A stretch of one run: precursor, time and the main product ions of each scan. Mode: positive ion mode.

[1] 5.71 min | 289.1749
|mz|int|
|-----|-----|
|192.9215|100.0|
|287.1956|74.0|
|270.2778|63.0|
|111.1170|56.2|
|259.0945|54.8|
|142.8622|52.1|
|174.1242|50.7|
|269.2090|50.7|

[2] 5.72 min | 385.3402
|mz|int|
|-----|-----|
|369.2723|100.0|
|385.3432|81.8|
|370.2805|34.1|
|310.9995|29.4|
|368.2126|27.1|
|173.1303|24.7|
|262.0566|24.7|
|147.1135|24.1|
|341.9276|24.1|
|107.0800|23.5|
|345.1249|22.9|
|202.1886|22.4|
|326.2929|22.4|
|371.1937|22.4|
|323.1328|21.8|
|213.1059|21.2|
|341.1295|21.2|
|325.2870|20.6|

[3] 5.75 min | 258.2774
|mz|int|
|-----|-----|
|258.2788|100.0|
|147.1232|23.5|
|189.1665|18.5|
|140.9135|17.2|
|168.1491|16.6|
|203.1747|16.6|
|211.2072|16.2|
|239.2132|15.6|
|239.1818|15.2|
|183.2004|13.9|
|180.9927|13.2|
|103.9582|12.9|
|127.1506|12.9|
|165.1227|12.2|
|256.2607|12.2|
|235.9455|11.9|
|188.0186|10.3|
|216.1295|10.3|

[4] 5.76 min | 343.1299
|mz|int|
|-----|-----|
|131.8409|100.0|
|241.1496|90.0|
|173.1199|88.0|
|140.8285|86.0|
|323.2407|80.0|
|213.1641|74.0|
|240.2387|74.0|
|278.2873|72.0|
|321.1044|66.0|
|311.9163|64.0|
|327.1275|52.0|
|341.2354|44.0|

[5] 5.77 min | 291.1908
|mz|int|
|-----|-----|
|291.1913|100.0|
|144.0995|20.7|
|263.1016|15.7|
|223.1345|15.2|
|198.0723|12.0|
|244.9567|11.5|
|266.1741|11.5|
|289.1384|11.1|
|277.2160|10.1|

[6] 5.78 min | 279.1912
|mz|int|
|-----|-----|
|279.1945|100.0|
|277.1416|33.3|
|277.1721|30.3|
|227.0610|27.3|
|277.0932|26.7|
|137.0934|25.5|
|196.0522|23.6|
|195.1364|21.8|
|220.1270|21.8|
|277.2158|21.2|
|121.0998|20.0|
|139.1494|14.6|
|195.9129|9.7|

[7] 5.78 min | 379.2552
|mz|int|
|-----|-----|
|379.2513|100.0|
|359.1867|39.2|
|293.7761|36.5|
|377.2033|33.8|
|376.2061|31.1|
|223.1611|30.4|
|283.2260|29.7|
|311.1254|29.7|
|177.1336|28.4|
|296.3470|28.4|
|312.1235|25.7|
|376.3457|24.3|
|226.0664|23.6|
|313.1158|23.6|
|358.3386|23.0|
|269.2154|22.3|
|336.1593|20.3|
|197.9714|15.5|

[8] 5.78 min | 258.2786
|mz|int|
|-----|-----|
|258.2784|100.0|
|239.2001|98.2|
|256.2988|93.0|
|175.1525|36.8|
|187.1626|33.3|
|228.1870|31.0|
|111.0833|29.2|
|165.1328|24.6|
|132.0763|23.4|
|101.8745|22.8|
|200.2067|22.8|
|190.9939|21.6|
|137.1330|21.1|
|152.1602|20.5|
|201.1625|16.4|
|203.1717|12.3|
|132.0969|5.8|

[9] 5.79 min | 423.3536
|mz|int|
|-----|-----|
|320.2970|100.0|
|248.2037|29.1|
|344.1281|28.5|
|342.2772|27.3|
|421.1670|24.4|
|421.2577|24.4|
|389.2773|20.9|
|390.7238|20.9|
|193.0043|20.3|
|406.1130|20.3|
|421.3080|20.3|
|206.9365|19.2|
|358.1523|19.2|
|143.0906|18.6|
|293.1761|18.0|
|268.1649|17.4|
|299.2251|16.3|
|401.1668|15.7|

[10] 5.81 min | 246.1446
|mz|int|
|-----|-----|
|246.1467|100.0|
|229.1894|58.7|
|135.0585|52.4|
|119.0824|44.4|
|202.9450|38.1|
|226.1713|25.4|
|203.1775|22.2|
|119.1410|4.8|

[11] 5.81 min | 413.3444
|mz|int|
|-----|-----|
|413.3433|100.0|
|410.6904|37.9|
|160.0096|37.1|
|400.9917|36.4|
|293.2137|35.0|
|411.3310|32.9|
|343.1248|32.2|
|169.0148|30.7|
|395.2376|30.7|
|282.2724|29.3|
|213.0072|27.9|
|119.0846|26.4|
|397.2621|25.7|
|120.0596|25.0|
|339.1328|25.0|
|365.8754|25.0|
|372.4603|25.0|
|410.2953|25.0|

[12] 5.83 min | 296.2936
|mz|int|
|-----|-----|
|255.2361|100.0|
|255.0994|61.3|
|294.2175|60.2|
|279.2358|55.9|
|237.2162|54.8|
|138.1302|53.8|
|214.9931|51.6|
|266.2846|51.6|
|280.1700|48.4|
|281.2471|47.3|
|239.1790|37.6|
|256.1368|37.6|
|261.2167|36.5|
|158.9616|35.5|
|257.2496|34.4|
|151.1139|31.2|
|237.1916|30.1|
|277.2262|26.9|

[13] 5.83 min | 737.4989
|mz|int|
|-----|-----|
|737.5037|100.0|
|385.1646|14.5|
|651.8788|11.9|
|735.4614|11.7|
|429.1981|11.4|
|281.1202|11.0|
|733.8621|10.4|
|479.8543|9.5|
|495.1624|9.3|
|367.0226|9.1|
|574.7645|9.1|
|683.8585|9.1|
|425.1299|8.9|
|645.3604|8.6|
|667.4438|8.6|
|676.2394|8.6|
|195.1479|8.4|
|359.1609|8.4|

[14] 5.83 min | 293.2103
|mz|int|
|-----|-----|
|293.2069|100.0|
|179.0676|68.1|
|190.1480|68.1|
|151.1059|66.7|
|226.1446|65.2|
|276.9314|60.9|
|291.1911|59.4|
|128.0726|58.0|
|232.9957|58.0|
|143.8561|56.5|
|112.0527|50.7|
|268.9710|50.7|
|250.1426|49.3|
|220.8041|26.1|

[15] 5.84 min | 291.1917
|mz|int|
|-----|-----|
|273.1883|100.0|
|123.1255|61.5|
|171.1043|61.5|
|248.1571|57.8|
|261.0720|57.8|
|206.0617|54.2|
|289.1323|45.8|
|144.0901|42.2|
|188.8986|42.2|
|268.9514|36.1|
|289.0473|31.3|
|257.2018|28.9|
|230.8536|22.9|
|238.9482|22.9|
|289.2233|16.9|

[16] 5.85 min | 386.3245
|mz|int|
|-----|-----|
|386.3243|100.0|
|132.0994|27.6|
|347.1569|25.3|
|322.3077|20.3|
|305.2111|16.6|
|198.8379|15.7|
|105.0774|15.4|
|323.3139|15.4|
|345.2038|14.8|
|169.1003|14.0|
|150.1124|13.1|
|120.9773|12.8|
|342.2077|12.8|
|130.0918|12.5|
|203.1436|12.5|
|384.6581|12.5|
|203.1833|11.9|
|284.1013|11.9|

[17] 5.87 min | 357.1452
|mz|int|
|-----|-----|
|357.1489|100.0|
|355.1581|26.9|
|314.1875|19.3|
|131.9780|18.3|
|295.2210|17.6|
|287.8841|16.6|
|341.2618|16.2|
|296.9745|13.1|
|243.1440|12.4|
|313.2991|12.4|
|317.1756|11.4|
|135.0504|11.0|
|332.3044|11.0|
|314.1346|10.7|
|303.1767|9.3|
|355.2635|9.0|
|337.2002|8.3|
|322.3002|7.9|

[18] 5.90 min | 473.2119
|mz|int|
|-----|-----|
|473.2161|100.0|
|405.3596|19.3|
|469.8356|19.3|
|334.2029|18.6|
|136.9234|16.5|
|201.0244|16.1|
|311.1470|16.1|
|358.1316|16.1|
|471.2646|16.1|
|423.1620|15.4|
|337.0249|15.1|
|367.1431|15.1|
|428.1996|14.7|
|451.1809|14.7|
|225.1548|14.4|
|434.1225|14.4|
|235.1239|14.0|
|236.1687|14.0|

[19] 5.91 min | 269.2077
|mz|int|
|-----|-----|
|267.1557|100.0|
|269.2097|65.5|
|211.1956|40.3|
|219.0536|37.8|
|251.2061|37.8|
|249.1392|37.0|
|252.2052|36.1|
|254.2099|31.9|
|155.1082|26.9|
|91.0534|26.0|
|266.0995|21.0|
|191.1756|20.2|
|266.9898|16.0|
|215.1826|10.1|
|246.1029|4.2|

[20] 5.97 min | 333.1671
|mz|int|
|-----|-----|
|253.2141|100.0|
|255.2271|23.0|
|331.1880|18.1|
|254.2180|15.9|
|331.2584|11.6|
|135.1105|10.7|
|199.0706|9.8|
|331.1576|9.6|
|181.0220|9.4|
|141.0907|8.9|
|177.0250|8.5|
|165.0152|8.3|
|294.2216|7.8|
|248.7935|7.6|
|271.2372|7.6|
|331.2257|7.4|
|253.1604|7.2|
|255.1276|7.2|

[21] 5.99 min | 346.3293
|mz|int|
|-----|-----|
|346.3318|100.0|
|328.3224|29.9|
|327.1925|11.9|
|245.0690|11.6|
|327.1457|11.2|
|197.1855|9.8|
|225.0623|9.8|
|332.6657|9.6|
|227.0552|9.1|
|253.2399|8.9|
|206.1987|8.7|
|291.1387|8.5|
|145.0161|7.9|
|264.8706|7.9|
|309.1913|7.9|
|280.2865|7.5|
|187.0757|7.3|
|243.1349|7.3|

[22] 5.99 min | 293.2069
|mz|int|
|-----|-----|
|253.0848|100.0|
|291.1894|58.7|
|273.0697|53.7|
|261.1426|52.5|
|125.1077|50.0|
|273.1454|50.0|
|277.2161|50.0|
|217.1931|46.2|
|147.0315|45.0|
|221.1857|43.8|
|245.1345|42.5|
|246.8701|42.5|
|235.1301|40.0|
|275.1902|40.0|
|271.0901|38.8|
|276.1931|38.8|
|285.9089|37.5|
|89.0195|35.0|

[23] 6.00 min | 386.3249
|mz|int|
|-----|-----|
|386.3226|100.0|
|338.1075|7.3|
|384.2716|7.3|
|214.1854|7.1|
|327.2573|7.1|
|329.2514|6.9|
|282.2726|6.3|
|244.1819|6.1|
|234.7457|5.9|
|371.4318|5.9|
|349.1569|5.2|
|384.3224|5.2|
|325.1581|5.1|
|349.2833|4.9|
|289.1453|4.4|
|349.0676|4.2|
|290.1378|4.1|

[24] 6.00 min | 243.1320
|mz|int|
|-----|-----|
|243.1313|100.0|
|224.2241|46.4|
|97.0595|38.4|
|215.1710|37.6|
|223.2060|36.8|
|241.1590|35.2|
|135.1176|32.8|
|199.0596|27.2|
|171.1407|26.4|
|241.1374|24.0|
|185.0721|22.4|
|202.9706|21.6|
|200.0296|15.2|
|153.0873|7.2|

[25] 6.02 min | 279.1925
|mz|int|
|-----|-----|
|279.1913|100.0|
|277.2457|37.7|
|218.0414|35.1|
|261.2196|29.9|
|133.1008|28.6|
|167.1080|27.9|
|277.2225|27.9|
|260.2105|24.0|
|237.1269|20.1|
|277.1629|20.1|
|91.9920|18.8|
|275.9779|18.2|
|133.8319|14.3|
|191.0985|9.7|
|249.8842|8.4|
|276.2756|6.5|

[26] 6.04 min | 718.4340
|mz|int|
|-----|-----|
|718.4255|100.0|
|95.0483|30.0|
|207.0539|30.0|
|315.2220|29.0|
|419.3098|27.9|
|451.2103|27.9|
|585.3377|27.9|
|407.3011|27.4|
|561.8726|27.4|
|167.1132|26.8|
|567.3253|26.8|
|145.0855|26.3|
|269.1762|25.3|
|609.1649|25.3|
|410.8314|24.7|
|707.4419|24.7|
|647.3582|24.2|
|488.2256|22.6|

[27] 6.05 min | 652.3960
|mz|int|
|-----|-----|
|652.3988|100.0|
|649.9324|20.3|
|133.0319|16.8|
|435.2056|14.0|
|611.9976|13.3|
|650.4247|12.3|
|113.0605|12.0|
|616.8718|12.0|
|637.3806|12.0|
|107.0841|11.8|
|609.3909|11.8|
|384.1894|11.5|
|387.2578|11.3|
|649.7099|11.3|
|325.2367|11.0|
|641.3865|11.0|
|650.8112|11.0|
|337.0905|10.3|

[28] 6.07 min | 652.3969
|mz|int|
|-----|-----|
|652.3951|100.0|
|357.1451|34.6|
|455.0745|22.6|
|639.8657|21.4|
|226.9473|20.6|
|269.1928|20.6|
|608.9001|20.6|
|341.2767|20.2|
|650.4107|18.9|
|431.2908|18.1|
|517.2109|18.1|
|649.9263|18.1|
|419.2246|17.7|
|642.9202|17.3|
|649.3858|17.3|
|649.4517|16.9|
|315.1869|16.5|
|248.1570|16.1|

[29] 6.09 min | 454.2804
|mz|int|
|-----|-----|
|454.2801|100.0|
|333.1849|17.8|
|225.1518|15.6|
|372.7677|15.2|
|443.2976|14.6|
|410.1743|14.3|
|397.2343|14.0|
|372.1800|13.6|
|411.1696|13.6|
|431.1419|13.6|
|452.3020|13.6|
|251.2453|13.3|
|363.2799|13.3|
|243.1659|13.0|
|399.1849|13.0|
|283.2765|12.7|
|299.0222|12.1|
|443.7880|11.7|

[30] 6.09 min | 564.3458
|mz|int|
|-----|-----|
|564.3459|100.0|
|561.2758|69.5|
|433.2563|38.4|
|95.0891|33.5|
|428.1222|32.9|
|561.3443|32.3|
|259.1458|31.1|
|156.1759|30.5|
|484.7667|29.9|
|211.1552|29.3|
|381.1917|29.3|
|497.7976|29.3|
|391.9446|28.1|
|482.3701|28.1|
|453.0642|26.8|
|481.3456|26.8|
|392.2165|26.2|
|222.9770|25.0|

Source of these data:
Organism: Homo sapiens
MS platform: maXis
Preparation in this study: Skin swabs extracted in 50% ethanol, analysed by LC-MS/MS on a Bruker maXis qTOF.
Time: day 1
Material: facial skin swab
Project: 3D molecular analysis of skin surface Time Course -man-Face. MS/MS Data
Repository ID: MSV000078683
